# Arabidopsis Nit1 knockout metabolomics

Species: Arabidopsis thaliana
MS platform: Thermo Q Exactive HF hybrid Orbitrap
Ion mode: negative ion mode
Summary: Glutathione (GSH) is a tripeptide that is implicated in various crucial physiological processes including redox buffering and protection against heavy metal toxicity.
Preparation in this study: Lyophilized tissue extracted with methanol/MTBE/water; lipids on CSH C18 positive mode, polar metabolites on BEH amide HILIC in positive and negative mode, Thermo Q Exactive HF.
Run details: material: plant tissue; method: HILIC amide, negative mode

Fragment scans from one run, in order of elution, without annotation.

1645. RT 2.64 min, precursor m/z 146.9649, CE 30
61.987 | 100

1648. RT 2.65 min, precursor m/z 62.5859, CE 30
61.987 | 100 / 62.984 | 3 / 62.991 | 1

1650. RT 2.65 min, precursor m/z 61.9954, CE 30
61.987 | 100

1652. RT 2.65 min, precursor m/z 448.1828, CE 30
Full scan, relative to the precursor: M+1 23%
61.987 | 100

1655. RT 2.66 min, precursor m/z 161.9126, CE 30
115.920 | 100 / 161.913 | 30 / 61.987 | 12

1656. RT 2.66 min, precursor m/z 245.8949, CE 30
61.987 | 100 / 245.895 | 42 / 199.901 | 40

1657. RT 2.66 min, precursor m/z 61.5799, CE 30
61.987 | 100

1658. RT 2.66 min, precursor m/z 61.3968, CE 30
61.396 | 100 / 61.579 | 60 / 61.855 | 41 / 61.851 | 36 / 61.583 | 31 / 61.725 | 11

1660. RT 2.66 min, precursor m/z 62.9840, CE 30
62.984 | 100 / 62.991 | 30

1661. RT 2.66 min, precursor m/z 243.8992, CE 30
61.987 | 100 / 197.906 | 40 / 243.899 | 36 / 151.913 | 3 / 72.992 | 2

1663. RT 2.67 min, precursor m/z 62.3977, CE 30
61.987 | 100

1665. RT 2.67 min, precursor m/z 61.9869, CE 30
61.987 | 100

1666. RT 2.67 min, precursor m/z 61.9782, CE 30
61.987 | 100

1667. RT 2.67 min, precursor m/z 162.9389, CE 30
61.987 | 100 / 116.920 | 12

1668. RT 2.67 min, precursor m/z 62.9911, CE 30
62.984 | 100 / 62.991 | 30

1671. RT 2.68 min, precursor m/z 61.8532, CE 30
61.987 | 100

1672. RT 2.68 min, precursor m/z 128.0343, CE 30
128.034 | 100 / 52.446 | 2 / 50.115 | 2

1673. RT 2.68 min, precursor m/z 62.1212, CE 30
61.987 | 100

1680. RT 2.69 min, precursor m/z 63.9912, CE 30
63.991 | 100

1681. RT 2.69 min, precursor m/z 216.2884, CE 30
188.894 | 100 / 111.007 | 91 / 98.136 | 86 / 117.055 | 75

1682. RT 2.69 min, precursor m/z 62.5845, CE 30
61.987 | 100 / 62.984 | 3 / 62.991 | 1

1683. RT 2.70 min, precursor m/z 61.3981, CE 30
61.400 | 100 / 61.396 | 91 / 61.582 | 68 / 61.579 | 43

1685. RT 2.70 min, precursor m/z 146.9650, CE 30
61.987 | 100

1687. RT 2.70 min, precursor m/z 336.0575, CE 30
61.987 | 100 / 216.470 | 2 / 216.450 | 2

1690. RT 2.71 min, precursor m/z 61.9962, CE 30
61.987 | 100

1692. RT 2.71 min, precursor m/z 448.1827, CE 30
61.987 | 100 / 214.237 | 2

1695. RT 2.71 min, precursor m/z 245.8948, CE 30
61.987 | 100 / 245.895 | 46 / 199.901 | 41

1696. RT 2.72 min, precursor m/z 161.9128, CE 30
115.920 | 100 / 161.913 | 28 / 61.987 | 10

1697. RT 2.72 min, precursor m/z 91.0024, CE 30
64.079 | 100 / 66.635 | 100 / 56.171 | 92 / 84.391 | 89 / 69.875 | 84 / 52.464 | 83 / 75.639 | 80

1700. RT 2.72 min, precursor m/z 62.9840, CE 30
62.984 | 100 / 62.991 | 30
